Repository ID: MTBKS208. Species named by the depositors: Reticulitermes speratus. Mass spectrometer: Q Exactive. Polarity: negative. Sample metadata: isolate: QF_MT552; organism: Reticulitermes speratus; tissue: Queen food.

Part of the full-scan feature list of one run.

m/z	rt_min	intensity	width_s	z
553.8399	38.46	2.3e6	7	-
557.8344	38.46	2.2e6	7	1
465.7873	38.46	1.6e6	7	-
498.7886	38.46	1.4e6	10	-
231.9313	38.46	1.1e6	15	-
496.7908	38.46	1.1e6	10	-
509.7977	38.46	9.8e5	7	-
352.8537	38.46	9.0e5	8	-
529.8030	38.46	8.2e5	10	-
467.7861	38.46	8.1e5	7	-
515.7873	38.46	7.2e5	8	-
507.7983	38.46	6.7e5	7	-
555.8395	38.46	5.5e5	7	-
348.8596	38.46	5.4e5	8	-
395.7809	38.46	4.2e5	12	-
390.8708	38.46	4.0e5	8	1
660.7102	38.46	3.6e5	10	-
441.7868	38.46	3.4e5	7	-
483.8340	38.46	3.2e5	7	-
366.9060	38.46	2.7e5	8	1
362.8759	38.46	2.7e5	15	-
517.7752	38.46	2.3e5	10	-
543.7825	38.46	2.1e5	13	-
533.7752	38.46	2.0e5	7	-
504.7618	38.46	1.9e5	10	-
537.7691	38.46	1.6e5	13	-
299.9191	38.46	1.4e5	11	-
232.9315	38.46	1.4e5	8	-
413.7916	38.46	1.4e5	15	-
350.8585	38.46	1.2e5	15	-
463.7684	38.46	1.1e5	12	-
469.7818	38.85	5.4e5	6	-
557.8344	38.85	3.2e5	6	-
500.7852	39.12	1.0e6	10	1
511.7928	39.12	3.5e5	18	1
539.7881	39.12	2.7e5	8	1
498.7886	39.12	1.6e5	10	-
553.8400	39.12	1.5e5	18	-
496.7906	39.12	1.5e5	10	-
465.7874	39.12	1.0e5	18	-
